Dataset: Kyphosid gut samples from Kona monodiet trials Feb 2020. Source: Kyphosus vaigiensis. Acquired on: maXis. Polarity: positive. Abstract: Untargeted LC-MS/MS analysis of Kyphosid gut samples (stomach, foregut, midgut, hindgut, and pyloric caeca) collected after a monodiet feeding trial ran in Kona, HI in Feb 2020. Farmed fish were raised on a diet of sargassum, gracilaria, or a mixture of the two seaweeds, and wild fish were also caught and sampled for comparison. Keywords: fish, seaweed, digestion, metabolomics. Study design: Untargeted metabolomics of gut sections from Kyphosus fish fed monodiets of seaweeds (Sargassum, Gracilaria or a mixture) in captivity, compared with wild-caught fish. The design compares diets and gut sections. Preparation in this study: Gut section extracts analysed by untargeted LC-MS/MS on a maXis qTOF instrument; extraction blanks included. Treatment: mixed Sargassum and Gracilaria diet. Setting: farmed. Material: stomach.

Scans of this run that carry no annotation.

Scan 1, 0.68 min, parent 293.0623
160.091 999
185.038 233
291.068 188
129.009 127
161.094 88
114.885 83
98.910 69
112.886 63
85.018 44
96.914 39
114.084 38
132.072 35
291.146 34

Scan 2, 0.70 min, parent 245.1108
186.096 999
245.111 519
137.065 328
230.087 305
184.080 229
150.074 174
209.089 136
187.099 93
151.081 92
185.086 90
155.076 83
168.085 79
163.082 67
138.071 64
199.103 63
149.065 54
199.068 54
153.060 53
183.073 52
197.089 44
166.069 42
138.050 37
136.058 35
110.052 32
155.052 29
194.065 27
231.091 25
140.064 23

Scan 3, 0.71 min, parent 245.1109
186.096 999
245.111 436
137.065 313
230.087 294
184.080 239
150.073 176
209.089 96
155.076 87
151.080 79
138.070 73
163.082 72
185.087 68
187.099 68
168.084 63
199.104 54
153.060 53
138.049 52
183.072 52
136.057 46
110.052 43
199.067 41
149.064 40
194.066 37
169.069 36
166.070 36
155.053 35
231.089 32
197.088 31

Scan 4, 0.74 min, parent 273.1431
214.129 999
273.143 399
258.119 316
183.107 217
165.098 208
199.104 188
215.132 165
212.111 125
172.092 119
185.090 107
168.060 103
213.118 103
166.079 72
155.013 67
133.026 65
178.105 59
175.041 59
163.081 54
211.105 53
184.010 51
139.080 50
227.100 50
154.084 49
166.982 47
95.064 44
195.111 44
151.080 40
158.075 39

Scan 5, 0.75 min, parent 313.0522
187.041 999
175.042 434
150.994 406
133.028 393
173.026 327
155.014 327
169.007 235
151.039 225
152.992 201
188.042 137
115.016 123
217.052 118
157.027 112
176.042 107
171.004 95
189.037 94
221.004 81
239.015 73
151.998 70
170.009 69
156.017 60
167.013 56
97.019 51
161.022 51
139.015 51
201.057 50
121.027 48
145.028 43

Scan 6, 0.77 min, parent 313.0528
187.041 999
175.041 819
133.029 630
150.995 407
155.014 399
173.025 292
169.006 290
151.039 261
115.017 190
221.002 146
157.029 139
239.013 136
176.044 123
171.006 121
217.053 118
152.993 114
167.014 107
145.031 100
188.045 86
113.001 85
131.014 83
189.039 76
189.020 73
199.042 68
174.027 66
211.043 65
103.016 63
151.996 58

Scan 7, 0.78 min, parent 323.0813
161.024 999
175.041 495
187.040 479
133.027 455
155.015 385
173.025 355
151.040 268
231.033 236
128.996 231
162.028 175
147.007 160
163.022 151
217.050 149
179.035 137
115.016 120
156.017 103
157.031 92
167.015 90
139.017 84
249.043 80
135.027 80
127.033 77
177.036 73
323.080 73
152.040 70
127.017 69
224.933 66
101.000 65

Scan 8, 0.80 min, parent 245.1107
186.096 999
245.111 473
137.065 340
184.080 317
150.073 310
230.088 265
163.989 173
191.986 152
192.985 142
155.076 131
185.090 131
187.100 127
220.977 122
219.983 122
164.985 111
162.985 103
183.074 95
145.978 91
138.072 82
168.086 81
202.967 77
110.054 76
143.015 74
110.954 69
156.958 69
154.963 69
84.951 68
146.981 68

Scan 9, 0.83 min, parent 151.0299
86.983 999
104.995 753
128.013 652
110.001 394
123.007 235
100.015 190
87.985 175
146.024 173
82.004 138
96.980 135
118.026 83
102.013 73
88.981 71
129.015 59
105.997 58
101.018 53
125.987 52
84.002 41

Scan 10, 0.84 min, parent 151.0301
86.984 999
128.013 708
104.996 654
110.002 431
82.005 321
123.007 239
100.016 230
87.985 177
96.979 163
88.982 143
129.013 132
106.994 130
118.028 116
146.024 115
105.996 100
111.003 91
124.010 79
97.980 71
134.991 57
125.004 45

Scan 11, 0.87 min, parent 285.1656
181.092 999
209.088 956
218.982 259
84.035 163
285.165 157
139.045 140
182.960 127
200.969 127
226.118 119
190.983 118
251.112 115
268.138 114
155.078 113
154.960 112
210.090 110
208.106 101
191.988 97
219.984 97
98.053 95
172.976 84
138.085 80
108.956 73
136.067 71
220.978 70
162.988 69
160.958 67
138.968 60
264.956 57

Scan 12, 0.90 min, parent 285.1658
181.093 999
209.089 792
139.044 245
84.035 161
285.167 134
190.986 131
251.111 124
268.139 120
208.105 116
226.115 87
98.051 78
218.981 67
138.084 55
210.092 55
182.096 54
162.988 52
151.044 45
181.054 43
172.972 42
115.080 41
136.070 39
225.129 38
184.957 37
182.960 35
154.082 34
220.978 33
153.095 31
155.079 30

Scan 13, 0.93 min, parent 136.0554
119.028 999
136.057 478
92.016 201
94.032 83
110.027 72
109.044 51

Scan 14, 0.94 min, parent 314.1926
238.116 999
195.109 229
210.121 150
271.187 124
239.119 100
297.164 77
314.197 72
280.137 70
237.134 60
167.113 53
189.071 52
258.122 49
111.037 48
125.063 43
214.128 38
153.051 38
254.159 35
142.996 33
123.049 32
245.029 32
98.052 30
185.096 29
113.060 28
165.101 28
168.065 27
194.123 27
302.105 27
199.104 26

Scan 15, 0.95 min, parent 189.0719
153.049 999
126.024 778
111.036 644
110.028 522
138.025 414
81.024 276
141.048 239
83.040 215
109.020 182
93.025 149
96.012 145
127.032 132
87.034 107
125.052 102
97.056 96
139.031 90
154.053 78
108.012 66
113.052 61
82.032 57
112.042 53
84.037 45
142.029 44
129.047 43
121.023 42
97.020 41
114.024 39
118.962 37

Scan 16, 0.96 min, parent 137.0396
119.028 999
137.040 498
110.027 405
82.005 183
92.020 167
100.016 164
103.048 149
82.030 115
94.031 115
84.035 106
91.044 98
101.031 94
97.004 60
81.022 55

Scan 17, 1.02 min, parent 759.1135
622.029 999
121.058 365
138.085 161
623.032 161
122.061 42
540.007 26
624.035 26

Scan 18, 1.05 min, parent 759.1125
622.028 999
121.058 343
138.085 152
623.033 131
122.062 38
540.006 32
624.032 23

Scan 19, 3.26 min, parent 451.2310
288.165 999
451.231 639
321.155 378
114.047 360
175.115 260
158.087 235
136.069 184
112.080 166
289.172 165
115.077 107
279.133 107
322.159 103
242.162 91
392.179 91
270.162 82
86.051 77
165.050 75
129.094 54
130.044 54
132.099 54
210.116 53
113.063 52
143.111 48

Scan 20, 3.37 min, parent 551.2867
199.068 999
189.082 759
217.079 677
374.213 585
159.108 510
283.101 507
181.056 502
357.185 444
298.140 436
171.072 430
246.156 410
126.048 387
384.711 382
300.129 369
101.063 362
280.127 327
84.035 313
186.084 310
102.047 304
268.139 304
270.147 304
396.186 288
368.194 282
487.301 280
228.131 276
172.066 269
252.132 244
229.125 241

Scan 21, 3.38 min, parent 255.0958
149.066 999
163.083 327
191.078 270
150.072 240
177.062 200
136.058 131
151.079 107
148.058 72
192.081 60
180.097 52
166.071 51
176.055 50
159.050 48
135.049 46
138.076 46
122.053 43
123.054 38
137.065 38
134.053 34
121.047 33
105.049 32
123.109 28
179.076 28
95.060 26
118.060 25
135.087 24

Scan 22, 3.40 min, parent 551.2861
199.068 999
374.215 884
159.107 740
189.082 720
171.072 664
84.036 625
217.080 613
283.104 571
298.138 541
181.060 505
246.154 435
487.294 374
268.136 363
101.064 350
285.157 329
300.130 327
126.048 302
280.128 293
228.132 292
357.185 289
384.707 289
315.164 279
102.047 275
339.179 269
201.083 252
183.109 245
172.070 232
396.187 223

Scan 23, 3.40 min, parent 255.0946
149.065 999
177.061 231
163.081 217
150.070 215
191.076 159
136.057 150
180.099 98
151.078 94
178.067 91
123.110 84
166.073 70
118.061 60
163.046 60
159.048 57
147.048 51
148.056 47
84.073 43

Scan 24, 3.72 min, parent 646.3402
315.165 999
386.203 817
202.080 628
201.083 619
297.154 575
273.119 548
243.131 516
86.087 507
358.206 441
186.084 438
515.247 396
87.046 390
315.130 384
158.086 341
646.342 288
402.161 288
173.124 275
385.134 263
201.119 261
470.226 234
357.142 228
316.168 206
498.220 183
173.086 180
228.097 173
497.238 173
256.093 164
186.123 145

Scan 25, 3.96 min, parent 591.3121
183.145 999
213.085 701
211.140 492
591.314 376
312.192 277
216.095 254
86.086 212
185.088 201
281.112 199
381.175 195
201.119 158
184.148 155
280.126 150
187.102 144
427.218 138
166.083 137
313.193 134
188.101 132
263.101 116
364.149 113
312.153 112
217.097 107
318.144 106
215.100 105
120.073 100
215.136 94
129.097 94
382.182 85

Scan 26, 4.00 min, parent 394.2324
136.070 999
137.073 181
235.141 180
120.074 136
86.087 127
166.081 61
221.093 57
217.078 50
183.106 45
91.044 45
283.124 45
110.068 42
107.042 39
129.095 39
119.042 37
132.099 33
231.166 31
130.043 30

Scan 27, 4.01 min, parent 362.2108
158.094 999
203.118 716
201.119 465
104.045 293
86.087 275
171.144 244
141.096 148
120.073 145
156.098 145
166.082 131
183.109 121
204.122 103
155.113 75
184.089 75
136.070 71
103.046 67
127.081 59
129.095 59
87.091 56
231.164 54
105.047 53
205.113 52
199.142 51
159.097 49

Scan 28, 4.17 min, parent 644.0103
415.219 999
284.123 562
416.223 309
155.078 276
243.131 193
318.163 93
256.128 92
187.069 86
285.127 80
302.136 76
242.149 72
261.146 67
199.176 64
397.205 58
417.220 50
644.008 45
132.095 43
156.079 43
86.087 42
197.124 42
200.097 41
244.138 41
110.063 32
199.105 31
120.074 30
201.121 30
369.217 29
159.070 29

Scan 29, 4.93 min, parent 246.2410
246.241 999
228.229 159
88.067 132
106.078 106
102.083 36
202.214 34
229.232 25
84.070 20

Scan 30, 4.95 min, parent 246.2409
246.240 999
228.230 231
88.065 158
106.079 94
202.213 62
102.084 41
184.200 30
229.235 28

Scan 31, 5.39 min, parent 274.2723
274.273 999
256.262 117
106.079 60
88.066 49
102.082 34
230.246 33
212.238 15

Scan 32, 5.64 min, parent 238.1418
178.118 999
136.106 334
148.070 140
179.122 133
109.057 110
238.141 93
150.122 48
108.073 47
137.090 46
149.077 45
121.080 42
135.098 39
119.078 38

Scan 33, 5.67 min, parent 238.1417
178.119 999
136.106 216
148.071 167
238.141 118
179.121 93
109.058 82
137.090 47
119.080 43
121.083 41
150.122 37
162.085 24
149.077 22
135.100 20

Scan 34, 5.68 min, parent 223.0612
209.007 999
207.029 595
190.999 542
210.009 164

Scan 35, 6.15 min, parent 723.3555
723.356 999
398.238 216
561.305 113
184.071 96
399.241 54
226.950 47

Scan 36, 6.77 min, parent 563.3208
563.320 999
561.297 56
507.253 54

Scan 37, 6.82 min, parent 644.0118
184.070 999
644.011 129
527.324 63

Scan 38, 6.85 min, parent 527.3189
527.320 999
389.307 193
358.307 48
200.951 45
259.078 41
184.069 37
105.064 36

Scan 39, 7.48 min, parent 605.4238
605.425 999
200.950 111
602.262 43

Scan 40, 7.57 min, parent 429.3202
429.318 999
226.946 101
90.967 88
371.161 55

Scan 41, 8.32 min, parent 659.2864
659.288 999
252.876 33

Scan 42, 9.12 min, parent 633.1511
633.150 999
184.885 111
127.032 104
145.044 38
357.068 37
287.005 35

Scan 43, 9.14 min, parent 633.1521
633.149 999
145.045 56
284.816 44

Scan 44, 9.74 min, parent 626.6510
623.032 999
624.033 841
190.898 205
541.011 181
625.032 122
542.003 94
477.992 86
540.005 77
479.994 72
394.971 70
456.991 54
288.995 52
184.888 49
415.979 48
416.976 48
347.097 46
353.956 45
269.938 44
158.957 44
559.025 43
413.980 42

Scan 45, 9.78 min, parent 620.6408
540.007 999
558.018 404
477.989 363
475.995 210
393.970 207
455.986 182
413.977 137
541.008 118
415.971 112
331.953 92
351.960 69
289.940 68
457.985 52
284.810 47
559.022 44
125.985 44
373.962 43
395.965 40
353.956 39
269.937 39
478.981 37
290.927 36
394.971 35
329.958 35
333.947 35
476.998 32
248.979 32
274.932 31

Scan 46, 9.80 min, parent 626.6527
623.032 999
624.034 889
190.896 220
541.011 193
542.012 100
540.000 82
393.976 78
625.037 69
184.883 60
559.014 54
311.294 53
158.957 49
288.991 49
191.903 44

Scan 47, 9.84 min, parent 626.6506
623.030 999
624.036 808
190.898 324
541.004 129
184.883 105
625.041 91
542.023 87
311.293 82
559.015 82
382.337 81
622.021 74
479.989 53
395.976 51
456.985 51
478.996 45
458.985 43

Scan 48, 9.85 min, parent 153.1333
153.133 999
96.072 144
125.099 77
111.083 72
126.102 37

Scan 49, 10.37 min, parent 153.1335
153.134 999
125.099 106
96.072 48
111.086 33

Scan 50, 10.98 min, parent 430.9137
158.959 999
90.968 629
226.947 369
429.281 78
184.884 56
429.320 48

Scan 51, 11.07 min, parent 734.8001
226.948 999
158.959 246
362.924 111
90.967 69
294.938 50
216.918 40
227.952 38
200.952 35
336.918 29
673.496 25
691.507 25
430.914 24
